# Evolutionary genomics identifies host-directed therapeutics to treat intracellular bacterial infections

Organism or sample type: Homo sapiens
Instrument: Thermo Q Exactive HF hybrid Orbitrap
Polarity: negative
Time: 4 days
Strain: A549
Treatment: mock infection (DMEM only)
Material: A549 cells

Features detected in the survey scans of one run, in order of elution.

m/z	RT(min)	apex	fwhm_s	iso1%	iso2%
669.4594	3.25	2.8e5	3	-	-
439.3219	3.25	2.8e5	3	47	-
606.3788	3.26	6.8e5	5	36	-
373.2960	3.26	3.5e5	2	30	-
970.1374	3.27	4.8e5	2	27	-
684.2939	3.28	3.5e5	3	42	-
524.1531	3.28	2.4e5	2	-	-
666.2529	3.29	2.9e5	2	-	-
729.2489	3.29	1.9e5	2	-	-
378.2761	3.30	9.7e5	47	-	-
381.2290	3.30	4.6e5	2	21	-
441.2505	3.30	4.2e5	3	34	-
427.2342	3.30	3.7e5	2	-	-
445.2603	3.30	2.1e5	20	-	-
544.3862	3.30	1.8e5	2	-	-
308.2677	3.31	1.4e6	3	-	-
467.3379	3.31	1.0e6	2	25	-
453.3225	3.31	4.8e5	2	30	-
443.2935	3.31	3.1e5	3	32	50
345.2800	3.31	4.5e5	2	27	-
662.4412	3.31	2.5e5	2	-	-
901.5483	3.32	6.0e5	3	51	16
453.3952	3.32	2.0e5	3	-	-
383.2958	3.33	1.2e6	3	29	-
355.3218	3.33	5.9e5	5	24	-
899.5036	3.33	4.6e5	3	39	-
422.3642	3.33	2.1e5	3	43	-
399.3117	3.34	2.6e5	3	-	-
379.3221	3.34	1.9e5	2	-	-
746.2465	3.34	2.9e5	2	-	-
498.3626	3.34	2.7e5	3	41	-
369.3010	3.35	5.8e5	3	22	-
734.2914	3.35	3.0e5	2	-	-
393.2845	3.35	2.8e5	15	-	-
381.3375	3.36	6.4e5	9	27	-
415.3220	3.36	2.9e5	3	-	-
560.3739	3.36	2.2e5	2	33	-
770.4991	3.37	5.9e5	3	33	-
763.4569	3.37	2.9e5	4	-	-
534.3570	3.39	1.4e6	3	26	-
984.1521	3.39	5.6e5	2	34	-
674.4973	3.39	4.3e5	2	44	-
415.2835	3.39	3.7e5	3	-	-
416.2849	3.39	2.0e5	7	-	-
665.5582	3.39	3.2e5	2	37	27
429.3373	3.40	5.8e5	3	32	-
590.2401	3.40	4.2e5	2	22	-
509.3306	3.40	2.8e5	3	-	-
559.3475	3.40	2.0e5	16	-	-
283.2569	3.40	1.8e5	4	-	-
562.3522	3.42	7.0e5	3	28	-
594.4149	3.42	6.6e5	3	31	-
423.3847	3.42	4.9e5	3	-	-
580.3991	3.42	4.1e5	3	38	14
479.3745	3.42	3.9e5	3	30	-
935.5516	3.42	2.0e5	5	53	-
778.5615	3.44	3.7e5	3	57	22
321.2798	3.45	9.3e5	3	19	-
560.3726	3.45	5.0e5	3	41	-
460.3467	3.45	4.1e5	3	26	-
951.5461	3.45	2.8e5	3	55	-
764.5461	3.45	2.7e5	3	56	-
806.5571	3.45	5.5e5	3	50	-
792.5408	3.45	3.7e5	3	47	-
596.4307	3.46	4.5e5	3	32	-
582.4156	3.46	3.6e5	2	-	-
768.4830	3.46	3.1e5	4	43	-
680.2681	3.47	4.2e5	3	38	-
743.2640	3.47	3.5e5	2	35	-
477.3584	3.47	1.7e6	3	38	-
674.4976	3.47	6.5e5	3	48	-
534.1935	3.47	2.4e5	2	-	-
790.4754	3.47	2.3e5	2	-	-
486.3621	3.47	2.0e5	2	-	-
403.3064	3.48	7.7e5	4	-	-
490.3571	3.48	5.4e5	2	-	-
393.2766	3.48	5.1e5	2	-	-
397.3320	3.48	4.6e5	2	-	-
463.3442	3.48	3.8e5	4	-	-
472.2403	3.48	3.8e5	28	-	-
814.5250	3.48	2.8e5	3	-	-
528.3909	3.49	1.3e6	2	-	-
633.3437	3.49	9.1e5	7	-	-
701.6097	3.49	8.8e5	2	-	-
586.3277	3.49	8.6e5	3	46	-
899.5330	3.49	8.4e5	2	37	-
433.2547	3.49	7.5e5	4	-	-
560.3335	3.49	7.1e5	3	-	-
717.2483	3.49	5.8e5	3	-	-
441.2533	3.49	5.0e5	4	-	-
344.1355	3.49	4.6e5	4	-	-
529.2736	3.49	4.6e5	4	-	-
525.4160	3.49	4.3e5	2	-	-
902.5496	3.49	3.6e5	3	-	-
379.2670	3.49	2.3e5	2	-	-
490.3211	3.49	1.7e6	2	27	-
589.5181	3.49	1.6e6	3	40	-
729.6262	3.49	1.5e6	3	59	24
351.2515	3.49	1.5e6	3	34	-
687.5789	3.49	1.4e6	3	54	-
